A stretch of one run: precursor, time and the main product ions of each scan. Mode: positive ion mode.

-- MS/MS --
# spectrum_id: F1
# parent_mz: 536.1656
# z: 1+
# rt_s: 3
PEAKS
> 299.0616|100.0
> 167.0555|22.4
> 281.0505|15.3
> 149.0449|15.2
> 415.0367|14.3
> 344.9760|13.9
> 91.0579|9.7
> 359.0261|7.4
> 239.0949|6.5
> 283.0293|6.0
> 225.0427|4.1
> 503.1086|3.9
> 223.0634|3.4
> 221.0845|2.8

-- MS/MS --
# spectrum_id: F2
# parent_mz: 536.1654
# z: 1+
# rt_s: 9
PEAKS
> 299.0614|100.0
> 167.0554|23.4
> 149.0448|17.0
> 344.9762|13.7
> 281.0498|13.0
> 415.0367|12.9
> 91.0580|10.3
> 359.0285|8.3
> 503.1044|5.9
> 239.0951|5.6
> 283.0308|5.3
> 223.0638|4.0
> 312.1136|4.0
> 221.0840|3.5
> 78.0247|2.6
> 312.0717|2.5
> 225.0427|2.5
> 312.1463|2.3

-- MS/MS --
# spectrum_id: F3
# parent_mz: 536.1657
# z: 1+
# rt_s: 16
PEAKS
> 299.0616|100.0
> 167.0554|23.4
> 149.0451|17.2
> 344.9757|14.7
> 281.0503|14.6
> 415.0367|12.9
> 91.0579|11.5
> 359.0282|9.0
> 239.0951|7.6
> 283.0316|6.3
> 503.1063|6.0
> 223.0635|5.1
> 312.0072|4.7
> 221.0849|3.9
> 225.0426|3.7
> 312.0489|3.4
> 311.9601|2.5
> 78.0036|2.4
> 78.0129|2.0

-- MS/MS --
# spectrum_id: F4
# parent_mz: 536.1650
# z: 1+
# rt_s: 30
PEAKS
> 299.0615|100.0
> 167.0555|23.2
> 149.0449|19.9
> 344.9762|16.1
> 91.0579|13.6
> 415.0355|12.9
> 281.0510|12.5
> 359.0276|8.8
> 503.1040|6.3
> 239.0945|6.1
> 283.0295|6.1
> 225.0438|4.9
> 221.0858|3.5
> 223.0642|3.3
> 312.1585|3.3
> 312.1275|2.5

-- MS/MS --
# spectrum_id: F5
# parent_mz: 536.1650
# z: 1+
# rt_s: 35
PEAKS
> 299.0614|100.0
> 167.0555|25.0
> 149.0449|20.1
> 344.9760|15.0
> 281.0500|14.3
> 415.0352|12.7
> 91.0579|11.1
> 359.0283|9.7
> 239.0945|7.0
> 283.0312|5.7
> 223.0638|5.3
> 503.1073|4.7
> 225.0438|4.7
> 312.1748|2.9
> 221.0839|2.5
> 312.1462|2.1

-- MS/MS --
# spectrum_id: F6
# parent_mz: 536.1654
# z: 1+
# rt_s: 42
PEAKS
> 299.0616|100.0
> 167.0552|24.9
> 149.0450|16.9
> 344.9769|15.1
> 281.0513|12.9
> 415.0365|12.1
> 91.0579|10.3
> 239.0944|8.2
> 283.0301|6.7
> 359.0287|5.6
> 221.0844|4.4
> 503.1062|3.7
> 223.0632|3.6
> 225.0426|3.5
> 312.0790|2.9
> 312.0470|2.9
> 312.1081|2.0

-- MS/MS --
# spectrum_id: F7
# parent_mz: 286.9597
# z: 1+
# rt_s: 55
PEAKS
> 90.9772|100.0
> 218.9727|32.6
> 104.9928|9.3

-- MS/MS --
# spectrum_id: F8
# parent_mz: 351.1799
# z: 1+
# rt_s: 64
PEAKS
> 351.1836|100.0
> 333.1362|58.4
> 333.1711|46.1
> 155.1065|42.8
> 315.1592|38.1
> 287.1295|36.9
> 315.1236|34.1
> 334.1710|32.5
> 319.1194|31.7
> 305.1402|31.2
> 171.1168|31.0
> 319.1585|30.1
> 109.0651|29.7
> 157.1014|29.6
> 227.1066|28.6
> 241.1212|28.0
> 273.1489|27.7
> 159.1170|27.6
> 259.1316|27.6
> 97.0653|27.5
> 135.0806|26.4
> 199.1115|26.4
> 161.0960|25.7
> 173.0961|25.7
> 334.1337|25.6
> 269.1172|25.6
> 121.0650|25.5
> 245.1158|25.2

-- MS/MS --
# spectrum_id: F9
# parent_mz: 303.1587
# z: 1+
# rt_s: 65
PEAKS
> 285.1503|100.0
> 243.1368|80.4
> 285.1191|70.1
> 271.1072|70.0
> 257.1522|67.5
> 261.1482|52.5
> 245.1170|52.4
> 109.0652|51.8
> 133.1014|47.7
> 171.1167|47.3
> 107.0858|45.7
> 203.1069|44.6
> 119.0858|44.3
> 95.0496|44.1
> 225.1275|42.7
> 145.1012|42.7
> 229.1207|42.5
> 95.0860|41.7
> 157.1012|41.4
> 173.0960|41.3
> 135.0807|41.0
> 197.1326|40.4
> 183.1170|39.3
> 159.1167|39.3
> 215.1041|38.5
> 161.0959|38.1
> 201.1274|37.6
> 169.1012|37.1

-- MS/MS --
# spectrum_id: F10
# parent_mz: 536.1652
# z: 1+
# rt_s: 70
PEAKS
> 299.0618|100.0
> 167.0555|22.9
> 149.0448|16.9
> 281.0507|16.6
> 344.9766|16.0
> 91.0580|13.7
> 415.0366|10.6
> 359.0289|9.7
> 239.0947|7.5
> 283.0303|7.2
> 503.1062|5.8
> 104.1075|4.6
> 225.0432|3.8
> 312.0868|3.5
> 223.0629|3.3
> 78.0189|2.2
> 221.0837|2.1

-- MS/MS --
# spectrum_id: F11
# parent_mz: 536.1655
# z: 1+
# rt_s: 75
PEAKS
> 299.0618|100.0
> 167.0557|24.9
> 149.0448|21.6
> 344.9769|17.2
> 281.0515|16.0
> 91.0579|13.5
> 415.0372|13.1
> 359.0293|8.0
> 503.1052|7.8
> 283.0314|7.4
> 239.0954|6.8
> 104.1076|5.3
> 312.1365|4.7
> 225.0437|4.5
> 78.0311|3.1
> 223.0638|3.0
> 78.0352|2.9
> 312.1669|2.9
> 312.1050|2.7
> 221.0844|2.3
> 297.0827|2.0

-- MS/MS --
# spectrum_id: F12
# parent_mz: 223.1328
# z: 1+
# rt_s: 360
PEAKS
> 223.1320|100.0
> 163.1117|81.0
> 165.0910|44.9
> 205.1223|44.6
> 85.0290|30.3
> 107.0859|28.3
> 149.0234|25.5
> 121.1015|24.7
> 177.1274|20.9
> 167.0703|20.4
> 145.1010|18.6
> 139.1119|16.5
> 159.1165|16.1
> 119.0857|15.2
> 125.0963|14.3
> 181.1225|14.3
> 147.0807|14.0
> 135.1170|13.5
> 125.0602|13.4
> 139.0754|12.8
> 93.0701|12.7
> 123.0803|12.7
> 137.0959|12.0
> 135.0801|11.7
> 95.0856|11.4
> 187.1111|11.3
> 163.0749|11.0
> 105.0698|10.6

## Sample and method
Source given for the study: environmental samples
Instrument: Q Exactive
Preparation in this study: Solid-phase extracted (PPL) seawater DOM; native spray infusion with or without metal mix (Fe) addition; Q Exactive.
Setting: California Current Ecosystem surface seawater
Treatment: no metal added
Material: surface seawater DOM (PPL extract)
Method: native electrospray, Q Exactive
Data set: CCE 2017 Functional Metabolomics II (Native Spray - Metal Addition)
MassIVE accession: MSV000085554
